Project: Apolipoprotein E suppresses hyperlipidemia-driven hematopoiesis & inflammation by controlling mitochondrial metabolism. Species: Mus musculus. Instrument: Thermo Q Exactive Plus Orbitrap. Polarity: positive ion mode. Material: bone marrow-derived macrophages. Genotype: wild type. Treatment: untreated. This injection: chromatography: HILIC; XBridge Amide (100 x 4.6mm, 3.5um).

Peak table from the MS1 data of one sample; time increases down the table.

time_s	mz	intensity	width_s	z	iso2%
217	284.1705	1.1e6	8	-	-
217	824.6131	1.1e6	7	1	-
217	848.5545	1.1e6	8	1	-
217	823.6021	1.1e6	7	-	-
217	372.3472	1.0e6	7	-	-
217	90.1758	7.3e5	11	-	-
217	330.2638	7.2e5	16	1	-
217	88.3986	6.9e5	7	-	-
217	85.1741	6.7e5	8	-	-
217	223.1176	6.0e5	7	-	-
217	92.9566	5.6e5	7	-	-
217	92.7326	4.4e5	7	-	-
217	85.1726	3.4e5	7	-	-
217	92.8427	1.7e5	7	-	-
218	240.1441	1.4e6	8	-	-
218	90.1774	1.3e6	8	-	-
218	85.5095	1.3e6	7	-	-
218	804.5537	1.2e6	8	1	-
218	89.8403	1.1e6	7	-	-
218	822.5991	1.1e6	7	-	-
218	89.9535	1.1e6	8	-	-
218	764.5578	9.5e5	10	1	-
218	254.1964	9.2e5	8	-	-
218	275.1254	7.9e5	8	-	-
218	85.5081	7.2e5	8	-	-
218	846.5408	7.0e5	13	1	-
218	503.4576	5.5e5	8	-	-
218	89.6180	5.4e5	7	-	-
218	89.9518	5.2e5	8	-	-
218	85.6209	2.5e5	8	-	-
220	798.5942	1.3e6	7	1	-
220	800.6143	1.1e6	8	1	-
220	778.5722	1.1e6	10	1	-
220	87.0613	9.5e5	8	-	-
220	776.5573	9.4e5	8	1	-
220	87.3978	7.8e5	10	-	-
220	774.5425	6.5e5	7	-	-
220	778.5353	5.9e5	11	-	-
220	259.1518	5.3e5	8	-	-
220	87.2867	3.8e5	7	-	-
220	86.7273	3.3e5	7	-	-
220	89.6164	3.3e5	10	-	-
220	87.5093	3.2e5	10	-	-
220	172.0967	2.0e5	28	-	-
220	87.1734	2.0e5	8	-	-
220	828.5417	1.9e5	11	-	-
222	84.5070	1.6e6	7	-	-
222	86.9497	1.4e6	8	-	-
222	738.5425	9.2e5	8	1	-
222	87.5107	7.7e5	7	-	-
222	87.1752	7.0e5	8	-	-
222	716.5582	6.9e5	8	-	-
222	72.0808	2.2e5	25	-	-
223	712.5269	1.5e6	7	1	-
223	198.0527	1.4e6	7	-	-
223	84.2846	1.2e6	7	-	-
223	84.6186	1.0e6	7	-	-
223	792.5523	7.3e5	8	1	-
223	84.2832	5.7e5	8	-	-
223	84.7315	3.8e5	7	-	-
223	502.3228	3.5e5	8	-	-
223	332.2429	3.3e5	21	-	-
223	80.5021	3.2e5	7	-	-
223	546.3497	3.0e5	10	-	-
225	740.5217	1.3e6	11	-	-
225	81.3926	1.3e6	5	-	-
225	770.5084	1.2e6	7	-	-
225	81.5055	1.0e6	5	-	-
225	690.5431	8.3e5	12	-	-
225	801.5815	8.2e5	5	-	-
225	852.6078	7.9e5	5	1	-
225	268.1759	6.1e5	5	-	-
225	318.2274	5.5e5	10	-	-
225	854.6240	5.1e5	7	-	-
225	81.5041	4.9e5	7	-	-
225	850.5938	3.8e5	8	1	-
225	84.7301	2.2e5	7	-	-
226	374.3418	1.4e6	7	-	-
226	478.3216	1.0e6	5	-	-
226	286.3106	9.5e5	8	-	-
226	285.2064	6.3e5	8	-	-
226	313.1410	4.5e5	8	-	-
226	219.1745	3.6e5	7	-	-
226	267.1956	3.2e5	8	-	-
226	304.2121	3.1e5	8	-	-
226	702.5401	2.7e5	10	-	-
226	705.5575	2.0e5	10	-	-
228	656.4150	7.8e5	7	-	-
230	346.3105	1.4e6	8	1	-
230	299.1620	1.2e6	8	-	-
230	658.5157	5.8e5	7	-	-
230	661.1951	4.9e5	7	-	-
230	700.3278	4.9e5	7	-	-
230	671.8239	4.4e5	7	-	-
230	651.3005	4.3e5	7	-	-
230	646.4084	4.3e5	8	-	-
230	645.4071	4.2e5	8	-	-
230	646.5192	4.2e5	8	-	-
230	667.2209	3.9e5	10	2	-
230	667.4206	3.9e5	8	-	-
230	685.0302	3.9e5	7	-	-
230	667.5221	3.7e5	7	-	-
230	710.0014	3.5e5	7	3	-
230	700.2175	3.4e5	7	-	-
230	689.4329	3.1e5	8	-	-
230	656.0806	3.0e5	7	-	-
230	700.1048	2.9e5	5	3	-
230	662.8178	2.9e5	10	-	-
230	671.6217	2.7e5	10	-	-
230	641.8508	2.7e5	8	-	-
230	651.1891	2.7e5	7	-	-
230	649.5098	2.7e5	8	-	-
230	715.1165	2.6e5	5	-	-
230	692.0611	2.5e5	7	-	-
230	653.9124	2.4e5	10	-	-
230	376.3577	2.4e5	12	-	-
230	631.7334	2.4e5	5	-	-
230	631.9556	2.4e5	7	-	-
230	710.2244	2.4e5	10	-	-
230	686.4323	2.3e5	8	-	-
230	641.2057	2.3e5	7	-	-
230	627.6980	2.3e5	7	-	-
230	675.9250	2.2e5	7	-	-
230	636.6251	2.2e5	8	3	-
230	632.3015	2.2e5	8	-	-
230	724.6765	2.0e5	7	-	-
230	693.6345	1.8e5	8	-	-
230	631.9003	1.8e5	8	2	-
231	335.1061	1.2e6	7	1	-
231	400.3423	1.0e6	7	1	-
231	482.3609	9.4e5	7	-	-
231	432.2806	8.1e5	7	-	-
231	541.2628	7.9e5	8	1	-
231	367.1323	7.5e5	5	-	-
231	348.3262	6.9e5	7	-	-
231	666.1985	6.5e5	7	-	-
231	482.3248	6.4e5	7	-	-
231	528.3093	6.4e5	7	-	-
231	476.3068	6.3e5	5	-	-
231	526.3145	5.8e5	8	1	-
231	685.5419	5.6e5	8	-	-
231	658.6162	5.6e5	7	-	-
231	662.9183	5.5e5	7	-	-
231	352.1327	5.5e5	7	-	-
231	508.3768	5.4e5	5	-	-
231	526.2934	5.2e5	7	-	-
231	520.3331	5.0e5	5	-	-
231	572.3351	4.8e5	7	-	-
231	585.2885	4.6e5	7	-	-
231	272.1860	4.4e5	5	-	-
231	426.3580	4.4e5	5	-	-
231	274.2016	4.4e5	8	-	-
231	438.2981	4.4e5	7	-	-
231	288.2172	4.3e5	8	-	-
231	160.0428	4.3e5	7	-	-
231	675.6464	4.3e5	7	3	-
231	480.3451	4.0e5	5	-	-
231	480.3090	3.7e5	7	-	-
231	676.3246	3.7e5	8	-	-
231	631.8442	3.7e5	7	-	-
231	466.3294	3.6e5	5	-	-
231	287.2219	3.5e5	7	-	-
231	428.3738	3.4e5	5	-	-
231	645.6084	3.3e5	7	-	-
231	372.3109	3.1e5	5	-	-
231	632.2001	3.0e5	7	-	-
231	646.2972	3.0e5	8	-	-
231	631.9986	2.9e5	7	-	-
231	269.2114	2.8e5	5	-	-
231	636.7034	2.7e5	8	-	-
231	578.2729	2.6e5	5	-	-
231	608.3851	2.5e5	5	-	-
231	114.0914	2.4e5	45	-	-
231	672.0230	2.3e5	8	-	-
231	556.3042	2.3e5	5	-	-
231	697.5624	2.2e5	7	-	-
231	300.2898	2.1e5	8	-	-
231	629.3139	2.0e5	7	-	-
231	302.3055	2.0e5	5	-	-
231	304.2483	2.0e5	7	-	-
231	689.2326	1.9e5	10	-	-
231	641.9609	1.9e5	7	-	-
231	638.4018	1.9e5	7	-	-
231	698.2386	1.8e5	8	-	-
231	255.1594	1.8e5	5	-	-
231	700.6626	1.7e5	10	-	-
231	290.1964	1.7e5	7	-	-
231	685.9868	1.6e5	8	-	-
231	698.3407	1.5e5	10	-	-
231	623.2931	1.4e5	7	-	-
231	681.2062	1.3e5	8	-	-
233	497.2363	1.0e6	8	1	-
233	453.2099	9.4e5	10	-	-
233	409.1834	6.0e5	12	-	-
233	309.1268	5.1e5	7	-	-
233	695.2124	2.1e5	10	3	-
233	724.8949	2.0e5	7	-	-
233	661.5289	1.6e5	8	-	-
233	636.8034	1.3e5	8	-	-
233	373.0619	1.2e5	7	-	-
236	481.2619	8.9e4	7	-	-
238	393.2096	1.7e5	8	-	-
238	437.2357	1.6e5	8	-	-
238	222.0051	7.2e4	7	-	-
238	224.0884	7.1e4	10	-	-
240	222.0550	8.8e5	22	-	-
240	206.0774	2.8e5	24	-	-
240	136.9402	2.5e5	14	-	-
240	241.0495	2.4e5	27	-	-
240	120.9663	1.3e5	19	-	-
240	237.9787	8.0e4	8	-	-
240	240.0657	6.2e4	7	-	-
243	323.1618	8.1e4	12	-	-
245	277.1046	1.0e6	27	-	-
245	321.1307	6.0e5	22	-	-
245	365.1568	3.8e5	20	1	-
245	349.1829	1.7e5	25	-	-
245	200.0229	1.5e5	27	-	-
245	199.0389	1.4e5	17	-	-
245	183.0613	1.3e5	27	-	-
245	262.1343	1.3e5	18	-	-
245	136.0758	9.4e4	13	-	-
245	166.0514	9.1e4	20	-	-
245	247.0941	8.7e4	13	-	-
245	225.0720	8.4e4	20	-	-
245	198.0527	7.1e4	8	-	-
247	131.1623	1.9e5	25	-	-
247	268.2117	1.3e5	32	-	-
247	343.2587	1.2e5	13	-	-
247	359.2534	9.8e4	17	-	-
247	284.9542	9.0e4	30	-	-
247	219.1088	8.8e4	10	-	-
247	240.0277	8.1e4	12	-	-
248	231.1200	1.8e5	24	-	-
248	297.2015	1.8e5	13	-	-
248	311.1252	1.0e5	39	-	-
248	224.0948	8.1e4	46	-	-
250	225.0293	1.1e6	39	1	-
250	253.1756	8.4e5	15	-	-
250	60.0447	7.4e5	119	-	-
250	285.2282	4.7e5	23	-	-
250	173.1284	3.8e5	109	-	-
250	158.1651	1.5e5	107	-	-
250	297.1458	1.4e5	56	-	-
250	126.0549	1.2e5	54	-	-
250	297.1095	1.1e5	52	-	-
250	168.0253	1.1e5	35	-	-
250	212.1582	1.1e5	17	-	-
250	150.0550	1.1e5	12	-	-
250	226.1284	1.0e5	20	-	-
250	288.2531	9.6e4	13	-	-
250	248.1641	9.4e4	15	-	-
252	283.1748	1.3e6	29	1	-
252	261.1308	1.1e6	25	-	-
252	227.1752	1.0e6	30	1	-
252	476.3060	8.7e5	30	1	-
252	302.2434	6.3e5	51	-	-
252	218.1078	6.1e5	30	-	-
252	305.1567	5.3e5	29	-	-
252	520.3324	5.1e5	29	1	-
252	287.1963	4.7e5	37	1	-
252	267.0992	4.6e5	51	1	-
252	226.1647	4.5e5	29	-	-
252	209.1383	4.0e5	27	-	-
252	253.1908	3.3e5	32	-	-
252	170.1287	3.1e5	54	-	-
252	243.1589	2.5e5	44	-	-
252	564.3579	2.5e5	52	-	-
252	74.0601	2.3e5	115	-	-
252	288.2279	2.3e5	51	-	-
252	315.1909	2.2e5	54	-	-
252	209.0519	2.1e5	44	-	-
252	100.0756	2.1e5	61	-	-
252	317.1700	2.1e5	29	-	-
252	281.1148	2.0e5	74	-	-
252	316.2112	2.0e5	51	-	-
252	315.2274	2.0e5	52	-	-
252	138.0913	1.9e5	20	-	-
252	182.0811	1.8e5	44	-	-
252	301.2120	1.8e5	30	-	-
252	393.1579	1.8e5	34	-	-
252	329.2067	1.8e5	78	-	-
252	295.1306	1.7e5	56	-	-
252	340.2587	1.6e5	29	-	-
252	324.1580	1.6e5	41	-	-
252	303.1910	1.6e5	47	-	-
252	182.1386	1.5e5	34	-	-
252	281.1064	1.5e5	30	-	-
252	129.1385	1.5e5	39	-	-
252	360.2224	1.2e5	49	-	-
252	386.2379	1.2e5	34	-	-
252	100.1120	1.2e5	107	-	-
252	262.2011	1.2e5	47	-	-
252	309.1096	1.1e5	35	-	-
252	295.0939	1.1e5	61	-	-
252	223.1534	1.1e5	39	-	-
252	90.0913	1.0e5	58	-	-
252	243.0021	1.0e5	46	-	-
252	273.1687	1.0e5	52	-	-
252	322.1327	9.8e4	30	-	-
252	334.2734	9.7e4	23	-	-
252	292.1388	9.4e4	12	-	-
252	174.1488	8.7e4	53	-	-
252	329.2429	8.7e4	12	-	-
252	332.2426	8.6e4	17	-	-
252	304.2115	8.3e4	37	-	-
252	279.1029	7.9e4	13	-	-
252	359.2173	6.5e4	8	-	-
253	184.0028	5.5e5	34	-	-
253	251.1852	4.8e5	49	1	-
253	69.0448	1.6e5	58	-	-
253	212.1595	1.3e5	20	-	-
253	162.0085	1.3e5	35	-	-
253	300.2158	1.1e5	34	-	-
253	195.1075	1.0e5	27	-	-
253	256.1895	9.3e4	29	-	-
253	191.0913	8.3e4	12	-	-
253	313.1043	7.8e4	8	-	-
253	122.0713	7.5e4	95	-	-
253	80.0495	7.5e4	110	-	-
253	158.1175	6.7e4	27	-	-
255	88.0756	1.4e5	56	-	-
255	269.0785	1.1e5	49	-	-
255	308.1156	1.1e5	46	-	-
255	280.2116	8.6e4	42	-	-
255	103.9552	8.1e4	37	-	-
257	89.0597	8.9e5	35	-	-
257	195.1151	5.0e5	35	-	-
257	195.1108	2.1e5	35	-	-
257	199.1076	1.6e5	107	-	-
257	313.2117	1.4e5	46	-	-
257	70.0652	1.4e5	115	-	-
257	117.1134	1.4e5	29	-	-
257	212.1408	1.3e5	8	-	-
257	195.0917	1.0e5	12	-	-
257	154.0861	9.7e4	53	-	-
257	211.0122	9.4e4	54	-	-
257	340.2325	9.3e4	46	-	-
257	231.1491	8.9e4	18	-	-
257	146.0600	8.9e4	20	-	-
257	155.1541	7.7e4	47	-	-
257	286.2012	7.6e4	32	-	-
257	134.0810	7.5e4	10	-	-
257	294.1908	7.4e4	18	-	-
257	176.0705	7.3e4	13	-	-
257	236.1644	6.8e4	85	-	-
258	133.0858	1.4e6	34	-	-
258	124.0869	1.0e6	47	1	-
258	177.1120	5.3e5	35	-	-
258	298.1856	5.0e5	46	-	-
258	206.1386	4.9e5	35	-	-
258	195.1133	4.9e5	34	-	-
258	200.1450	4.7e5	37	-	-
258	276.1439	4.5e5	47	-	-
258	222.1486	3.8e5	51	-	-
258	274.2011	3.7e5	51	-	-
258	258.1983	3.6e5	44	-	-
258	272.1855	3.2e5	39	-	-
258	299.1002	3.2e5	35	-	-
258	327.2007	3.1e5	27	-	-
258	316.1961	3.1e5	46	-	-
258	266.1054	3.1e5	42	-	-
258	136.0617	3.0e5	52	-	-
258	235.9128	2.8e5	35	-	-
258	195.1302	2.2e5	32	-	-
258	212.1636	2.1e5	41	-	-
258	290.1596	2.1e5	46	-	-
258	214.1529	2.0e5	30	-	-
258	180.1089	2.0e5	44	-	-
258	245.1938	1.9e5	39	-	-
258	195.1347	1.9e5	29	-	-
258	106.0862	1.8e5	46	-	-
258	304.1751	1.8e5	51	-	-
258	145.0971	1.7e5	47	-	-
258	290.1960	1.6e5	46	-	-
258	245.1746	1.6e5	42	-	-
258	259.1902	1.5e5	42	-	-
258	194.1177	1.5e5	102	-	-
258	212.1389	1.4e5	22	-	-
258	322.8471	1.2e5	17	-	-
258	304.0611	1.2e5	56	-	-
258	151.0900	1.2e5	32	-	-
258	187.1264	1.1e5	121	-	-
258	257.2016	1.1e5	35	-	-
258	167.1066	1.0e5	35	-	-
258	453.3428	1.0e5	44	-	-
258	284.2064	1.0e5	47	-	-
258	280.1211	9.9e4	47	-	-
258	187.0615	9.7e4	41	-	-
258	201.9755	9.4e4	49	-	-
258	223.1690	9.3e4	42	-	-
258	279.0930	9.1e4	115	-	-
258	332.2064	8.1e4	41	-	-
258	210.1698	8.0e4	29	-	-
258	267.1568	7.6e4	53	-	-
258	184.0966	7.6e4	34	-	-
258	306.1906	7.5e4	42	-	-
258	281.1728	7.3e4	83	-	-
258	338.1449	6.6e4	19	-	-
260	146.9803	1.5e6	41	1	-
